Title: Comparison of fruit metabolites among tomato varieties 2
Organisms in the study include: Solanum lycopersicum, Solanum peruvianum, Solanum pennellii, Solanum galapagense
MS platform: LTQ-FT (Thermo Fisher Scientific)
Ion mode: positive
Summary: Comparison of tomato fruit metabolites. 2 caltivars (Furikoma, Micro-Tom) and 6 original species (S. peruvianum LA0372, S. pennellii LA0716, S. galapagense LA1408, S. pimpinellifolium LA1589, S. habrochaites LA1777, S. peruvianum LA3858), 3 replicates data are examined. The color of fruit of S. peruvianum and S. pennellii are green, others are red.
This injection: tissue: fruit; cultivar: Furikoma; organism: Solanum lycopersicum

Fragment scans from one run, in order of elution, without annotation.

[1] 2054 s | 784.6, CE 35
peaks <- data.frame(mz = c(500.8, 502.4, 504.4, 520.2, 522.2, 522.9, 532.4, 560.2, 599.4, 604.6, 606.5, 622.9, 643.4, 647.7, 725.3, 738.4, 739.6, 741.2),
  intensity = c(7, 39, 31, 100, 42, 4, 9, 11, 18, 7, 11, 11, 13, 20, 5, 6, 7, 9))

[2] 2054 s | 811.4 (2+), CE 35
peaks <- data.frame(mz = c(666.2, 666.9, 680.2, 681.0, 723.0, 736.8, 737.5, 788.4, 789.0, 793.8, 1066.5, 1164.5, 1165.4, 1166.5, 1221.6, 1222.5),
  intensity = c(16, 4, 53, 20, 16, 100, 34, 14, 9, 11, 8, 9, 21, 5, 4, 8))

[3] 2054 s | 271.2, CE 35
peaks <- data.frame(mz = c(81.2, 109.2, 142.1, 147.0, 153.4, 155.3, 157.3, 158.3, 171.1, 197.4, 211.2, 213.0, 240.4, 243.1, 251.2, 252.7, 253.3, 256.2),
  intensity = c(7, 6, 19, 48, 6, 14, 26, 19, 10, 5, 10, 6, 10, 12, 8, 41, 100, 12))

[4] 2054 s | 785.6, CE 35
peaks <- data.frame(mz = c(455.6, 472.7, 489.4, 496.2, 502.4, 503.5, 504.4, 505.2, 520.2, 553.3, 576.3, 605.8, 629.8, 693.3, 711.8, 722.3, 767.4, 775.6),
  intensity = c(11, 8, 15, 8, 17, 100, 22, 33, 87, 16, 16, 15, 25, 18, 20, 11, 15, 13))

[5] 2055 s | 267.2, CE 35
peaks <- data.frame(mz = c(109.0, 121.0, 149.1, 165.4, 167.2, 185.3, 202.1, 203.0, 204.0, 216.9, 221.1, 224.2, 226.0, 238.9, 239.9, 244.1, 249.1, 250.1),
  intensity = c(12, 9, 17, 10, 16, 11, 34, 31, 28, 11, 14, 10, 18, 79, 50, 17, 67, 100))

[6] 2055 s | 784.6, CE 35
peaks <- data.frame(mz = c(309.1, 406.0, 459.5, 500.5, 502.2, 503.2, 504.5, 520.5, 522.5, 566.6, 599.6, 600.6, 607.5, 615.8, 643.2, 725.2, 751.9, 752.9),
  intensity = c(11, 9, 7, 22, 100, 18, 53, 27, 24, 15, 60, 9, 19, 28, 52, 12, 27, 52))

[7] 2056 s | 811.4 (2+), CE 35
peaks <- data.frame(mz = c(666.4, 680.3, 681.1, 722.9, 736.5, 737.1, 788.5, 794.0, 1066.4, 1164.5, 1165.5, 1166.6, 1222.4),
  intensity = c(15, 44, 16, 16, 20, 100, 20, 11, 8, 9, 13, 6, 7))

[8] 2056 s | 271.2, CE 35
peaks <- data.frame(mz = c(109.2, 129.1, 135.3, 143.0, 155.2, 157.3, 159.0, 165.0, 187.2, 193.3, 195.1, 205.3, 218.2, 225.3, 234.1, 241.0, 243.0, 253.2),
  intensity = c(19, 9, 11, 19, 6, 9, 15, 12, 13, 19, 6, 9, 6, 6, 13, 13, 9, 100))

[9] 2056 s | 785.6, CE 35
peaks <- data.frame(mz = c(407.0, 415.4, 478.6, 502.3, 503.5, 505.1, 520.1, 520.9, 522.3, 548.4, 553.7, 610.4, 637.1, 746.9, 754.0, 767.4, 768.2, 770.5),
  intensity = c(25, 20, 21, 82, 41, 100, 51, 72, 60, 27, 62, 23, 35, 22, 28, 91, 29, 45))

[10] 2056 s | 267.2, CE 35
peaks <- data.frame(mz = c(109.3, 137.1, 167.1, 168.0, 176.0, 202.0, 203.0, 204.0, 211.0, 212.3, 225.3, 226.0, 231.2, 238.4, 239.1, 240.0, 249.2, 250.2),
  intensity = c(11, 13, 13, 21, 8, 19, 39, 8, 12, 8, 14, 21, 15, 16, 46, 72, 89, 100))

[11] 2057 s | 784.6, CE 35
peaks <- data.frame(mz = c(302.2, 376.3, 387.4, 472.0, 473.2, 502.2, 504.5, 520.4, 522.4, 557.1, 599.4, 601.2, 604.1, 643.5, 645.3, 681.4, 748.1, 753.4),
  intensity = c(27, 33, 32, 60, 18, 24, 77, 82, 100, 17, 26, 23, 20, 25, 27, 19, 14, 27))

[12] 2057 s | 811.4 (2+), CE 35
peaks <- data.frame(mz = c(666.2, 680.3, 681.1, 722.8, 728.2, 736.8, 737.5, 788.6, 793.9, 995.5, 1065.5, 1066.5, 1164.5, 1165.5, 1166.4, 1222.6),
  intensity = c(12, 50, 11, 13, 5, 100, 34, 26, 7, 5, 7, 7, 10, 21, 6, 8))

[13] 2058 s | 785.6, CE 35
peaks <- data.frame(mz = c(502.4, 504.4, 505.2, 514.2, 520.4, 521.4, 522.4, 523.3, 553.2, 555.3, 601.5, 602.2, 644.7, 646.6, 648.7, 655.5, 758.0, 764.9),
  intensity = c(73, 100, 77, 26, 46, 36, 40, 18, 56, 19, 14, 26, 37, 41, 57, 21, 40, 23))

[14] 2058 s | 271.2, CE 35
peaks <- data.frame(mz = c(99.1, 109.2, 129.0, 147.2, 159.0, 171.3, 173.1, 183.2, 185.1, 197.0, 198.1, 199.2, 211.3, 225.3, 240.2, 243.1, 253.2),
  intensity = c(5, 8, 13, 14, 4, 7, 10, 6, 4, 4, 10, 9, 12, 14, 8, 10, 100))

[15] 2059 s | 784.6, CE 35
peaks <- data.frame(mz = c(311.0, 380.0, 446.2, 461.3, 500.6, 502.4, 504.4, 520.5, 522.4, 599.7, 601.6, 608.5, 609.2, 694.6, 696.5, 723.3, 766.4, 767.5),
  intensity = c(10, 18, 27, 50, 7, 100, 63, 96, 18, 15, 12, 14, 8, 12, 39, 10, 9, 10))

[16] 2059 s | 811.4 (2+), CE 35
peaks <- data.frame(mz = c(666.2, 679.9, 680.7, 722.6, 723.2, 728.0, 736.3, 737.0, 738.0, 788.5, 793.7, 802.2, 995.5, 1066.5, 1164.6, 1165.5, 1166.6, 1222.5),
  intensity = c(12, 8, 45, 4, 10, 8, 10, 100, 4, 21, 9, 4, 4, 7, 10, 16, 5, 7))

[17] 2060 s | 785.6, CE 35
peaks <- data.frame(mz = c(221.2, 420.7, 449.4, 502.6, 504.4, 505.1, 505.8, 520.4, 521.6, 522.8, 553.6, 600.4, 645.9, 672.4, 687.3, 748.0, 772.6, 773.3),
  intensity = c(17, 18, 25, 16, 29, 22, 24, 49, 23, 17, 100, 24, 18, 19, 26, 25, 25, 22))

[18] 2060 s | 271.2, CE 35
peaks <- data.frame(mz = c(77.1, 117.0, 141.3, 147.2, 154.9, 157.0, 158.2, 171.2, 193.9, 199.3, 206.2, 213.2, 227.2, 234.9, 240.1, 252.6, 253.2),
  intensity = c(6, 10, 5, 4, 7, 14, 7, 8, 6, 7, 8, 4, 6, 9, 7, 14, 100))

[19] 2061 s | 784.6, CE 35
peaks <- data.frame(mz = c(265.4, 319.3, 387.4, 431.3, 455.4, 502.2, 504.3, 520.3, 522.2, 560.0, 563.3, 599.7, 630.4, 643.5, 766.3, 767.4),
  intensity = c(7, 7, 16, 55, 12, 43, 64, 48, 77, 100, 20, 30, 5, 25, 14, 22))

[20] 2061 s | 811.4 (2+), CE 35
peaks <- data.frame(mz = c(666.2, 680.2, 680.9, 723.0, 728.0, 736.3, 737.0, 788.3, 789.0, 793.5, 1066.5, 1164.5, 1165.5, 1166.5, 1222.6),
  intensity = c(11, 40, 18, 16, 6, 12, 100, 13, 8, 8, 6, 7, 17, 5, 7))

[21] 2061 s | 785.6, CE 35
peaks <- data.frame(mz = c(319.5, 348.2, 450.1, 455.2, 502.7, 503.4, 520.4, 521.4, 523.5, 548.2, 553.3, 556.3, 579.9, 610.5, 623.0, 633.6, 637.6, 754.3),
  intensity = c(32, 15, 71, 38, 36, 39, 50, 76, 17, 95, 88, 16, 18, 41, 35, 100, 39, 23))

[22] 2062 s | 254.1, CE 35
peaks <- data.frame(mz = c(104.2, 105.0, 129.1, 130.1, 151.1, 152.1, 153.2, 168.1, 186.3, 195.3, 198.2, 212.2, 226.1, 239.1, 240.1),
  intensity = c(4, 4, 23, 6, 100, 100, 10, 4, 13, 6, 12, 5, 14, 29, 15))

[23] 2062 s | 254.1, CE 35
peaks <- data.frame(mz = c(123.2, 124.0, 129.1, 130.2, 131.1, 151.1, 152.0, 153.1, 166.2, 198.1, 209.3, 226.2, 236.3, 239.1, 240.1),
  intensity = c(6, 5, 12, 13, 5, 100, 89, 6, 5, 13, 5, 23, 6, 24, 6))

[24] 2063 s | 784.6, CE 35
peaks <- data.frame(mz = c(502.6, 504.3, 505.3, 512.3, 520.3, 522.3, 542.3, 560.1, 592.3, 599.5, 601.7, 643.3, 665.8, 741.5, 751.7, 770.4, 773.1),
  intensity = c(65, 100, 12, 8, 16, 45, 24, 25, 5, 15, 7, 23, 12, 9, 44, 4, 25))

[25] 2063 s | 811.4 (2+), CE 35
peaks <- data.frame(mz = c(665.9, 666.6, 680.4, 722.8, 736.9, 788.5, 793.3, 794.0, 1066.5, 1164.5, 1165.6, 1166.5, 1222.5),
  intensity = c(5, 10, 54, 14, 100, 20, 4, 8, 7, 7, 16, 5, 7))

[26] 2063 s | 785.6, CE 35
peaks <- data.frame(mz = c(319.3, 446.3, 502.4, 504.4, 505.4, 518.5, 520.3, 521.4, 533.4, 547.7, 575.4, 602.3, 654.7, 678.6, 681.4, 749.5, 755.3, 768.8),
  intensity = c(17, 18, 100, 76, 22, 18, 67, 31, 17, 20, 25, 26, 26, 29, 27, 27, 20, 21))

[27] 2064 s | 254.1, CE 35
peaks <- data.frame(mz = c(130.1, 151.1, 152.1, 153.1, 168.1, 184.2, 198.2, 226.3, 239.2),
  intensity = c(11, 96, 100, 4, 7, 6, 8, 8, 19))

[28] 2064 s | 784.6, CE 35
peaks <- data.frame(mz = c(289.3, 337.3, 353.3, 469.5, 502.3, 504.2, 520.4, 597.2, 599.8, 601.4, 611.2, 643.5, 650.1, 701.1, 707.3, 735.1, 766.5, 767.7),
  intensity = c(12, 14, 13, 43, 98, 48, 98, 13, 13, 63, 34, 24, 38, 100, 9, 15, 24, 49))

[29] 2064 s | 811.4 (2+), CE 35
peaks <- data.frame(mz = c(666.2, 680.4, 722.5, 723.2, 736.9, 788.3, 788.9, 793.4, 794.1, 1065.4, 1066.5, 1164.4, 1165.5, 1166.5, 1222.4),
  intensity = c(10, 51, 4, 11, 100, 14, 4, 5, 6, 4, 6, 8, 14, 5, 6))

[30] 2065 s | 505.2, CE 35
peaks <- data.frame(mz = c(155.2, 227.3, 243.2, 253.1, 266.7, 273.3, 311.1, 372.7, 393.5, 413.8, 431.1, 445.5, 446.4, 448.2, 459.3, 462.9, 487.3, 495.5),
  intensity = c(5, 12, 15, 100, 5, 6, 5, 7, 6, 19, 5, 10, 7, 7, 8, 5, 9, 6))

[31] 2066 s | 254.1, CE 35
peaks <- data.frame(mz = c(95.1, 104.2, 130.1, 151.1, 152.1, 186.2, 198.1, 226.0, 239.0, 240.2),
  intensity = c(5, 5, 6, 83, 100, 6, 11, 29, 15, 11))

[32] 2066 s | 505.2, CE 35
peaks <- data.frame(mz = c(196.9, 253.1, 257.3, 280.2, 284.2, 311.3, 406.0, 413.4, 434.3, 442.5, 445.4, 446.4, 487.3),
  intensity = c(6, 100, 7, 6, 5, 6, 6, 4, 5, 5, 9, 4, 7))

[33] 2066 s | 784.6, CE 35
peaks <- data.frame(mz = c(374.5, 393.9, 431.3, 443.3, 472.3, 502.4, 504.3, 520.4, 522.1, 545.5, 548.5, 559.5, 595.9, 601.4, 612.8, 633.6, 643.3, 710.9),
  intensity = c(6, 11, 9, 9, 11, 50, 70, 100, 61, 9, 22, 10, 18, 9, 9, 15, 23, 19))

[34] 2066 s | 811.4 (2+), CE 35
peaks <- data.frame(mz = c(666.4, 679.9, 680.5, 681.5, 723.1, 736.8, 737.5, 788.5, 793.7, 1065.4, 1066.4, 1164.5, 1165.5, 1166.5, 1222.5),
  intensity = c(14, 14, 48, 4, 13, 100, 36, 18, 11, 4, 7, 9, 19, 6, 8))

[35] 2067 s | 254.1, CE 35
peaks <- data.frame(mz = c(129.1, 130.0, 151.0, 152.1, 153.2, 168.2, 170.4, 186.0, 226.3, 239.1, 240.3),
  intensity = c(9, 12, 89, 100, 7, 6, 7, 7, 18, 33, 5))

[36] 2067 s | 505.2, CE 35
peaks <- data.frame(mz = c(253.1, 307.2, 340.4, 385.1, 445.4, 487.4, 488.3, 495.5),
  intensity = c(100, 4, 6, 6, 4, 8, 6, 10))

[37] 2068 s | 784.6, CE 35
peaks <- data.frame(mz = c(440.4, 445.1, 479.0, 502.4, 503.6, 504.5, 518.6, 520.4, 522.3, 532.3, 555.8, 588.7, 599.5, 600.8, 601.5, 668.4, 686.5, 757.2),
  intensity = c(13, 8, 10, 59, 8, 100, 9, 95, 21, 21, 8, 28, 17, 12, 22, 14, 31, 12))

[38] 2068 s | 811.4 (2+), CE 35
peaks <- data.frame(mz = c(666.2, 667.0, 679.9, 680.6, 722.8, 723.5, 728.1, 736.9, 738.0, 788.5, 793.6, 794.4, 802.2, 1066.5, 1164.5, 1165.5, 1166.6, 1222.5),
  intensity = c(11, 5, 11, 47, 11, 6, 6, 100, 4, 22, 6, 5, 4, 7, 5, 15, 5, 6))

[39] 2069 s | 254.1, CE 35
peaks <- data.frame(mz = c(124.1, 129.1, 130.1, 151.1, 152.0, 153.0, 180.1, 186.3, 198.2, 226.2, 239.2, 240.1, 253.8),
  intensity = c(7, 11, 9, 94, 100, 8, 6, 5, 11, 11, 34, 10, 4))

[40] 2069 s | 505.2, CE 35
peaks <- data.frame(mz = c(157.3, 175.4, 205.2, 243.1, 253.2, 313.1, 333.2, 345.1, 347.4, 349.3, 358.4, 445.4, 446.4, 463.8, 477.3, 478.2, 482.0, 487.4),
  intensity = c(16, 7, 15, 10, 100, 12, 13, 8, 8, 7, 10, 80, 13, 9, 13, 7, 22, 16))

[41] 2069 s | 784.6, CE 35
peaks <- data.frame(mz = c(501.3, 502.4, 504.4, 517.9, 520.4, 522.3, 574.2, 601.4, 692.8, 707.5, 724.4, 766.2, 766.8),
  intensity = c(21, 17, 29, 6, 100, 85, 7, 21, 11, 9, 17, 23, 10))

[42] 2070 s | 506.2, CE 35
peaks <- data.frame(mz = c(253.3, 254.2, 294.1, 310.0, 311.3, 335.3, 340.8, 377.6, 397.7, 417.7, 446.2, 474.3, 487.5, 498.0),
  intensity = c(100, 52, 6, 5, 6, 7, 7, 6, 8, 4, 8, 4, 5, 15))

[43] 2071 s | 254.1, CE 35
peaks <- data.frame(mz = c(107.3, 129.0, 130.1, 151.2, 152.1, 153.2, 167.3, 170.2, 179.2, 198.1, 226.0, 239.2, 240.3),
  intensity = c(8, 6, 19, 99, 100, 6, 6, 6, 6, 6, 7, 38, 8))

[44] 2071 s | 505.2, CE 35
peaks <- data.frame(mz = c(253.2, 353.1, 415.3, 433.3, 445.3, 460.2, 490.5, 497.3),
  intensity = c(100, 5, 4, 4, 6, 7, 4, 6))

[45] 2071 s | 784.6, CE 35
peaks <- data.frame(mz = c(319.4, 332.1, 376.2, 470.9, 501.2, 502.3, 504.2, 520.3, 599.7, 622.6, 643.3, 709.9, 746.7, 751.7, 766.6, 782.5),
  intensity = c(5, 12, 7, 5, 10, 51, 100, 88, 26, 11, 20, 47, 10, 10, 8, 7))

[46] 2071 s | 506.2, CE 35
peaks <- data.frame(mz = c(253.1, 254.2, 313.4, 314.1, 326.6, 344.3, 385.7, 414.7, 425.2, 441.5, 447.6, 462.2, 464.1, 464.8, 471.3, 488.8),
  intensity = c(100, 69, 17, 7, 11, 5, 13, 6, 12, 8, 4, 11, 7, 8, 7, 15))

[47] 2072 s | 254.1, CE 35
peaks <- data.frame(mz = c(129.0, 130.2, 151.1, 152.1, 153.1, 167.3, 170.2, 180.3, 186.3, 198.2, 211.3, 226.1, 239.0),
  intensity = c(5, 20, 94, 100, 8, 5, 8, 4, 6, 11, 5, 14, 35))

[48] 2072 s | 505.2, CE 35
peaks <- data.frame(mz = c(161.0, 253.1, 266.9, 286.2, 328.3, 342.2, 350.2, 392.6, 404.8, 414.9, 432.8, 446.6, 456.1, 460.4, 461.3, 465.4, 479.3, 487.1),
  intensity = c(14, 100, 8, 10, 22, 15, 8, 19, 22, 25, 33, 9, 9, 23, 16, 12, 10, 56))

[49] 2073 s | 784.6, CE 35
peaks <- data.frame(mz = c(265.9, 331.3, 391.6, 502.4, 504.5, 508.1, 514.3, 520.6, 522.5, 548.3, 558.8, 578.3, 593.5, 599.7, 643.3, 685.1, 685.8, 766.2),
  intensity = c(8, 12, 6, 100, 98, 11, 12, 21, 25, 48, 9, 25, 9, 18, 8, 6, 7, 24))

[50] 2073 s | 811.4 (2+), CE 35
peaks <- data.frame(mz = c(666.3, 680.2, 681.0, 723.0, 736.9, 737.9, 788.5, 793.9, 1066.5, 1164.5, 1165.6, 1166.6, 1222.5),
  intensity = c(11, 42, 12, 15, 100, 6, 22, 8, 6, 7, 15, 5, 6))

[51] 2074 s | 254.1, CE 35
peaks <- data.frame(mz = c(129.2, 130.1, 151.0, 152.1, 153.1, 180.1, 183.0, 197.1, 198.3, 208.2, 226.0, 239.2, 240.2),
  intensity = c(9, 24, 88, 100, 8, 5, 4, 5, 5, 8, 20, 28, 4))

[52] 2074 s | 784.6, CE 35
peaks <- data.frame(mz = c(283.5, 286.4, 387.5, 471.5, 502.4, 504.3, 520.4, 522.1, 559.7, 599.2, 601.3, 643.4, 654.0, 703.6, 730.6, 740.4, 766.4, 767.8),
  intensity = c(8, 20, 28, 31, 97, 76, 15, 13, 100, 14, 61, 49, 21, 46, 13, 10, 27, 37))

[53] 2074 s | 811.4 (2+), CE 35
peaks <- data.frame(mz = c(666.4, 680.4, 722.9, 728.0, 736.9, 737.9, 788.5, 793.6, 802.1, 1066.5, 1164.6, 1165.5, 1166.6, 1222.6),
  intensity = c(12, 51, 9, 5, 100, 5, 16, 7, 5, 5, 9, 16, 9, 5))

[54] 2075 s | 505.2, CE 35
peaks <- data.frame(mz = c(179.0, 193.1, 253.2, 262.3, 277.4, 307.3, 339.2, 361.4, 365.1, 392.2, 417.3, 445.3, 446.3, 463.2, 464.1, 467.0, 477.3, 487.5),
  intensity = c(19, 25, 100, 32, 29, 18, 21, 32, 22, 32, 21, 29, 33, 20, 18, 32, 45, 23))

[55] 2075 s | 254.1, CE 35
peaks <- data.frame(mz = c(129.0, 130.1, 151.1, 152.1, 153.1, 156.1, 168.2, 180.1, 185.8, 198.1, 226.2, 237.1, 239.1, 240.2),
  intensity = c(9, 18, 100, 100, 11, 7, 17, 8, 4, 9, 13, 5, 35, 5))

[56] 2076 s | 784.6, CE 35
peaks <- data.frame(mz = c(319.2, 361.4, 382.3, 445.5, 460.4, 461.2, 502.5, 504.2, 520.3, 522.4, 602.6, 613.0, 643.7, 725.6, 750.0, 753.0, 756.2, 766.6),
  intensity = c(15, 15, 6, 6, 5, 12, 100, 47, 74, 28, 6, 7, 9, 5, 9, 6, 25, 34))

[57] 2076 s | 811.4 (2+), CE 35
peaks <- data.frame(mz = c(666.4, 680.2, 681.1, 722.8, 723.5, 736.9, 737.9, 788.5, 793.7, 1066.5, 1164.4, 1165.5, 1166.6, 1222.5),
  intensity = c(9, 42, 12, 9, 4, 100, 7, 21, 10, 6, 5, 17, 4, 6))

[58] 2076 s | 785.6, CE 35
peaks <- data.frame(mz = c(319.4, 338.3, 382.2, 444.5, 448.4, 488.1, 502.4, 504.3, 505.6, 520.4, 521.5, 522.3, 527.2, 602.8, 643.1, 645.2, 769.6, 782.8),
  intensity = c(27, 36, 15, 27, 14, 20, 40, 85, 27, 96, 100, 42, 16, 13, 24, 26, 44, 20))

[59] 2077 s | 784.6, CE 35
peaks <- data.frame(mz = c(397.1, 455.1, 501.6, 502.4, 504.5, 514.3, 520.2, 522.6, 599.5, 601.6, 604.2, 609.5, 612.2, 637.0, 643.5, 650.5, 686.3),
  intensity = c(20, 44, 20, 31, 71, 6, 100, 30, 21, 19, 61, 17, 37, 48, 28, 10, 15))

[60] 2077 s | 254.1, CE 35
peaks <- data.frame(mz = c(104.0, 129.4, 130.1, 151.1, 152.0, 153.1, 180.1, 185.2, 198.2, 226.1, 238.3, 239.1, 240.1),
  intensity = c(5, 16, 8, 80, 100, 6, 17, 7, 6, 15, 4, 25, 12))

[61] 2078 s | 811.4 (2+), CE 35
peaks <- data.frame(mz = c(666.5, 680.3, 681.0, 723.0, 728.5, 736.7, 737.5, 788.6, 793.3, 794.0, 1065.5, 1066.5, 1164.5, 1165.5, 1166.6, 1222.5),
  intensity = c(15, 53, 15, 17, 5, 100, 33, 20, 5, 6, 4, 8, 8, 22, 6, 7))

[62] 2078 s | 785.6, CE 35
peaks <- data.frame(mz = c(306.3, 313.4, 337.3, 492.3, 502.2, 504.4, 505.6, 520.4, 521.6, 522.3, 529.2, 614.3, 619.1, 653.3, 694.3, 705.2, 755.4, 765.5),
  intensity = c(29, 42, 35, 30, 87, 54, 100, 84, 72, 90, 38, 52, 82, 49, 59, 58, 65, 40))

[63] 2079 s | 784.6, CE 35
peaks <- data.frame(mz = c(337.5, 418.3, 447.9, 490.2, 502.3, 503.0, 504.3, 511.5, 520.5, 583.0, 599.6, 643.2, 655.6, 662.9, 729.5, 748.9, 766.4, 767.1),
  intensity = c(5, 5, 10, 15, 100, 7, 72, 9, 60, 4, 4, 6, 9, 20, 13, 6, 12, 8))

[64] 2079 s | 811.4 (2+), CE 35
peaks <- data.frame(mz = c(666.5, 679.8, 680.5, 722.9, 736.8, 737.5, 788.5, 793.3, 794.0, 995.4, 1066.5, 1164.5, 1165.5, 1166.5, 1222.5),
  intensity = c(11, 15, 50, 19, 100, 27, 26, 6, 10, 4, 8, 7, 18, 8, 11))

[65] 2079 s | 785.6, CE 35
peaks <- data.frame(mz = c(319.4, 444.0, 502.3, 503.6, 504.4, 505.3, 520.6, 521.3, 529.1, 553.7, 600.2, 644.6, 687.4, 693.4, 729.3, 741.8, 749.3, 759.0),
  intensity = c(18, 16, 87, 87, 100, 21, 41, 35, 70, 30, 23, 32, 14, 30, 12, 24, 18, 30))

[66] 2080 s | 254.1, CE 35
peaks <- data.frame(mz = c(129.1, 130.1, 151.0, 152.1, 153.0, 208.5, 212.1, 226.2, 238.2, 239.2, 240.2),
  intensity = c(11, 5, 73, 100, 6, 5, 5, 15, 6, 22, 5))

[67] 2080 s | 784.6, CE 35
peaks <- data.frame(mz = c(319.4, 387.4, 448.3, 472.0, 502.4, 504.4, 505.5, 520.2, 599.5, 601.6, 620.4, 659.3, 672.5, 682.5, 749.0),
  intensity = c(6, 8, 5, 9, 67, 100, 8, 42, 13, 5, 12, 10, 13, 11, 20))

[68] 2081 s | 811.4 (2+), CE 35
peaks <- data.frame(mz = c(666.2, 667.0, 680.2, 681.0, 722.7, 736.8, 737.5, 788.3, 789.0, 793.3, 794.0, 802.1, 1065.4, 1066.5, 1164.5, 1165.5, 1166.6, 1222.5),
  intensity = c(14, 5, 44, 12, 13, 100, 27, 16, 8, 5, 7, 5, 5, 7, 7, 16, 5, 8))

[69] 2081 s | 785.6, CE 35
peaks <- data.frame(mz = c(355.6, 427.2, 502.3, 503.6, 504.4, 505.5, 520.5, 521.4, 523.9, 553.4, 602.5, 603.4, 604.2, 644.1, 655.4, 656.2, 687.6, 722.3),
  intensity = c(32, 26, 62, 74, 54, 100, 47, 52, 25, 30, 26, 19, 42, 82, 24, 26, 33, 18))

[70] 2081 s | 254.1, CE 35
peaks <- data.frame(mz = c(103.1, 129.1, 130.1, 140.2, 151.1, 152.1, 168.1, 198.3, 226.2, 238.4, 239.2),
  intensity = c(5, 16, 16, 5, 100, 83, 5, 10, 18, 7, 25))

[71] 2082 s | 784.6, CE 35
peaks <- data.frame(mz = c(502.2, 504.3, 520.5, 522.5, 541.1, 553.4, 599.6, 601.3, 679.1, 726.3),
  intensity = c(64, 100, 83, 33, 7, 42, 22, 26, 9, 15))

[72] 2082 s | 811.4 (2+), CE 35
peaks <- data.frame(mz = c(666.4, 680.3, 681.0, 722.8, 723.5, 728.1, 736.7, 737.5, 788.3, 789.1, 794.0, 802.1, 1066.5, 1164.5, 1165.5, 1166.5, 1222.5),
  intensity = c(18, 61, 14, 11, 5, 5, 100, 29, 22, 8, 10, 5, 8, 7, 20, 7, 8))

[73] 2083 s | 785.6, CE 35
peaks <- data.frame(mz = c(423.5, 438.3, 502.7, 503.4, 504.4, 505.3, 520.4, 522.4, 523.3, 554.1, 644.3, 654.6, 693.3, 725.2, 726.2, 729.5, 753.8, 768.2),
  intensity = c(14, 13, 43, 27, 41, 100, 63, 49, 13, 22, 18, 30, 12, 27, 19, 9, 54, 9))

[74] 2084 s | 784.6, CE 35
peaks <- data.frame(mz = c(320.4, 397.7, 499.2, 502.3, 504.4, 505.4, 520.4, 522.2, 546.1, 553.4, 554.3, 568.2, 599.4, 642.9, 732.2, 741.3, 744.4, 766.9),
  intensity = c(23, 22, 27, 19, 74, 15, 49, 94, 34, 41, 100, 27, 50, 29, 60, 28, 37, 16))
